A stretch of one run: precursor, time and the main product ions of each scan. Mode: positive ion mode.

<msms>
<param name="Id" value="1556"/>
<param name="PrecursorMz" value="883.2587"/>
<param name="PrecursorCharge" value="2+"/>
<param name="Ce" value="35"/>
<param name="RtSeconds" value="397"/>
<mz>711.659 761.879 763.139 836.625</mz>
<intensity>45 52 25 100</intensity>
</msms>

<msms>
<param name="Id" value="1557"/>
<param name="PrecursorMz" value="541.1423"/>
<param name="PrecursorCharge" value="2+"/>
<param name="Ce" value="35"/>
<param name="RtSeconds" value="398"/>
<mz>279.901 288.929 324.920 369.956 396.999 451.077 486.831 517.072 576.860 736.555 738.268 739.065</mz>
<intensity>7 28 5 100 8 4 4 4 18 20 13 73</intensity>
</msms>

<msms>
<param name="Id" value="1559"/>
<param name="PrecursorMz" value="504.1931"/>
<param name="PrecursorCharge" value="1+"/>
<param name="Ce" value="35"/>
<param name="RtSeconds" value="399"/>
<mz>144.150 162.080 396.923 397.972</mz>
<intensity>5 100 15 21</intensity>
</msms>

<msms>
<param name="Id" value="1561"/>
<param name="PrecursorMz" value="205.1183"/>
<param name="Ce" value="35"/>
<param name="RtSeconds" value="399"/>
<mz>187.130</mz>
<intensity>100</intensity>
</msms>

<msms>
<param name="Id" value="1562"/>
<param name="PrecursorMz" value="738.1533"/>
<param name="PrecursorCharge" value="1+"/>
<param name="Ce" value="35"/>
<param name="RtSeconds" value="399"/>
<mz>274.969 275.932 306.231 394.778 396.057 413.668 485.241 575.616 608.929 647.323 652.824 677.276 680.871 720.417</mz>
<intensity>8 15 5 17 17 5 12 100 10 9 8 6 18 12</intensity>
</msms>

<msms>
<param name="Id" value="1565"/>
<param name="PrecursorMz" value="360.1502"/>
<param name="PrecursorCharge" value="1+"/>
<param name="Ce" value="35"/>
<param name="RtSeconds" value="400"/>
<mz>127.110 145.099 162.886 180.057 198.051 258.901 276.747 288.352 289.050 306.700 324.156 324.921 342.290 342.919</mz>
<intensity>4 5 10 5 4 5 4 3 12 14 27 100 18 51</intensity>
</msms>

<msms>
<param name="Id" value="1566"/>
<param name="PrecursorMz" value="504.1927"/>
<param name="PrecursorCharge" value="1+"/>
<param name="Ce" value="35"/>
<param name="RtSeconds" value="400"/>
<mz>162.129 277.075 277.989 306.867 307.915 336.710 337.809 347.387 397.009 397.890</mz>
<intensity>19 5 6 6 9 3 6 3 30 100</intensity>
</msms>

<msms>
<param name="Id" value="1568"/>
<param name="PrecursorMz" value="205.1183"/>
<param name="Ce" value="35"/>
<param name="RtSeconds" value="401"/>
<mz>187.067</mz>
<intensity>100</intensity>
</msms>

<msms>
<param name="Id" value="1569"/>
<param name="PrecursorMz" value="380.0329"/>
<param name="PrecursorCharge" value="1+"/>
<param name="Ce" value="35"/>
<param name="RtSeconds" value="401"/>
<mz>311.233 311.959</mz>
<intensity>16 100</intensity>
</msms>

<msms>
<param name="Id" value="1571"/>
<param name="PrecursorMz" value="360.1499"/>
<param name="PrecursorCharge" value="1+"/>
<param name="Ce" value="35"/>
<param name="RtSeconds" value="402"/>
<mz>127.100 144.967 163.040 179.983 198.176 258.775 289.042 306.715 323.932 324.900 341.912 342.789</mz>
<intensity>5 6 11 7 5 4 12 13 12 100 12 58</intensity>
</msms>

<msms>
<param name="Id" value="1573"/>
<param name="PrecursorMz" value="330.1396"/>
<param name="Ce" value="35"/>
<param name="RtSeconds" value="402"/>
<mz>97.125 115.140 133.076 198.152 241.124 259.041 276.893 284.180 286.101 294.148 294.976 312.072 312.999 320.652</mz>
<intensity>9 10 25 100 3 20 18 6 10 20 73 49 4 4</intensity>
</msms>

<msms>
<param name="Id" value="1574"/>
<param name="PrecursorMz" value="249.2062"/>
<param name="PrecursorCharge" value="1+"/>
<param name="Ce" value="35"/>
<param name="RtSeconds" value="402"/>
<mz>101.092 114.958 117.051 173.088 175.027 230.998 232.060</mz>
<intensity>4 31 11 100 6 20 4</intensity>
</msms>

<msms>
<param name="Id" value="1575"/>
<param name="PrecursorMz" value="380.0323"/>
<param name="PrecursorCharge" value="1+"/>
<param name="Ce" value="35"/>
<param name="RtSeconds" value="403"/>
<mz>311.906</mz>
<intensity>100</intensity>
</msms>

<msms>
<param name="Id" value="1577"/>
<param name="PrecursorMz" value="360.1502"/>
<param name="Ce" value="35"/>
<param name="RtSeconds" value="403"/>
<mz>127.076 145.045 163.057 180.064 288.354 288.985 306.272 306.966 307.814 322.718 324.138 324.868 342.040 342.780</mz>
<intensity>3 4 9 4 5 11 7 9 3 4 17 100 21 49</intensity>
</msms>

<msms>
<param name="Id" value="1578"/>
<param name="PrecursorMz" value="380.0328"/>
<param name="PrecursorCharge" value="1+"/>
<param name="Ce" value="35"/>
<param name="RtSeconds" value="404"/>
<mz>311.881</mz>
<intensity>100</intensity>
</msms>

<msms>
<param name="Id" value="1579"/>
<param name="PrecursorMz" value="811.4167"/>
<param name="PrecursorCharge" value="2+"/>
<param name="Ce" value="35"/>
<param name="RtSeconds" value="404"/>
<mz>666.087 679.815 680.554 722.631 736.330 737.034 788.127 788.995 793.139 801.782 1065.547 1164.453 1165.494 1221.592</mz>
<intensity>20 34 49 21 72 100 26 8 11 10 9 26 20 9</intensity>
</msms>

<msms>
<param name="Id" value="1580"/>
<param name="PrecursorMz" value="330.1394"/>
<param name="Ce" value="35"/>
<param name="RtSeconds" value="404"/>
<mz>115.124 133.089 152.168 198.091 259.173 276.939 283.976 285.975 294.284 295.076 312.038</mz>
<intensity>5 9 4 100 8 8 3 10 21 34 27</intensity>
</msms>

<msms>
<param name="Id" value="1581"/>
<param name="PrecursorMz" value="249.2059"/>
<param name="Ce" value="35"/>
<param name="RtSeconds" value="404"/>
<mz>117.122 120.102 173.092 175.084 193.041 203.018 204.963 206.099 221.102 231.042 232.080 240.207</mz>
<intensity>13 3 100 10 3 3 9 3 4 35 4 3</intensity>
</msms>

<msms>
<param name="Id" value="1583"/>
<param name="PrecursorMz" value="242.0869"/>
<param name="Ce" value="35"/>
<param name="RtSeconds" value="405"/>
<mz>188.942 224.062 224.986</mz>
<intensity>15 100 46</intensity>
</msms>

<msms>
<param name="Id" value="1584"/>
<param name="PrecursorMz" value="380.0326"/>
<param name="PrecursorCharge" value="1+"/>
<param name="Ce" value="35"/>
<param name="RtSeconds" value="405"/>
<mz>309.991 311.260 312.020</mz>
<intensity>3 21 100</intensity>
</msms>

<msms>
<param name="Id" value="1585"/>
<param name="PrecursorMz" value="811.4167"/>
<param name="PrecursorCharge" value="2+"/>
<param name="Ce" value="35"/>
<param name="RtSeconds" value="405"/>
<mz>666.045 680.111 681.059 722.347 723.009 736.601 737.543 788.177 801.765 994.487 1065.545 1164.551 1165.626 1221.540</mz>
<intensity>12 49 7 5 8 100 16 20 6 5 6 18 9 7</intensity>
</msms>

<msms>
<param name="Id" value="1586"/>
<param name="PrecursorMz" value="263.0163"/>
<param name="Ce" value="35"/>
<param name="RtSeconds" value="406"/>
<mz>148.035 184.937 199.102 203.168 217.116 227.011 228.082 245.102 246.239</mz>
<intensity>3 8 3 5 6 21 12 100 4</intensity>
</msms>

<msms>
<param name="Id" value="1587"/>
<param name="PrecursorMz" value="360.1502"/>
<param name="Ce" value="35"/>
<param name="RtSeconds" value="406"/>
<mz>145.039 163.026 189.210 198.131 271.066 288.872 295.713 315.208 324.282 324.949 341.339 342.288 342.921 350.916</mz>
<intensity>9 15 8 5 6 13 12 5 11 100 8 38 28 14</intensity>
</msms>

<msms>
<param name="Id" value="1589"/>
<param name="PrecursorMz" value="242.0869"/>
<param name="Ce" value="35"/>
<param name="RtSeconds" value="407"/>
<mz>189.044 206.828 224.067 225.014</mz>
<intensity>14 14 100 32</intensity>
</msms>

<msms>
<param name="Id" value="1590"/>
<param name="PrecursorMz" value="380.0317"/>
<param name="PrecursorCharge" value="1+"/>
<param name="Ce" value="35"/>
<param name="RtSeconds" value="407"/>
<mz>311.909</mz>
<intensity>100</intensity>
</msms>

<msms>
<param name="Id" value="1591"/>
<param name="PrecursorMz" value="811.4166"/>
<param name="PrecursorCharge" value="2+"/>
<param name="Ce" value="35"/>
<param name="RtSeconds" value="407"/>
<mz>666.129 680.105 681.090 722.668 736.609 737.673 788.024 789.038 793.563 801.826 1065.565 1164.587 1165.646 1221.611</mz>
<intensity>13 50 9 12 100 18 19 5 7 6 7 16 11 6</intensity>
</msms>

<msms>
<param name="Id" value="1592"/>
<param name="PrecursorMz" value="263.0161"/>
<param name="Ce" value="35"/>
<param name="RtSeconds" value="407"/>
<mz>115.049 148.144 185.145 187.017 199.064 203.093 217.174 226.963 228.027 244.263 245.151</mz>
<intensity>3 4 6 3 5 8 6 23 10 8 100</intensity>
</msms>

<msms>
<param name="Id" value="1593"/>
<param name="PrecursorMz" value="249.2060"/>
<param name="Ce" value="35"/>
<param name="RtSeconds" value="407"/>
<mz>100.973 115.051 117.068 148.129 170.160 173.013 174.864 205.117 213.085 231.107</mz>
<intensity>4 32 12 12 3 100 9 5 3 44</intensity>
</msms>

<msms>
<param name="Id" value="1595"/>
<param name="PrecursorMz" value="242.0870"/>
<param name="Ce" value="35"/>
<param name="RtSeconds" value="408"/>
<mz>188.972 198.143 206.856 224.070 225.025</mz>
<intensity>13 3 13 100 30</intensity>
</msms>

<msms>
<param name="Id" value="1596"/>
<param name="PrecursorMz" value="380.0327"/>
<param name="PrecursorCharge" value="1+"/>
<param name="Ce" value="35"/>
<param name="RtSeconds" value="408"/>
<mz>311.924</mz>
<intensity>100</intensity>
</msms>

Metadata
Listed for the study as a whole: Allium tuberosum, Allium fistulosum x Allium tuberosum, Allium fistulosum, blank sample
Instrument: LTQ-FT (Thermo Fisher Scientific)
This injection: organism: Allium fistulosum x Allium tuberosum; cultivar: Nakamidori; tissue: leaf
Study: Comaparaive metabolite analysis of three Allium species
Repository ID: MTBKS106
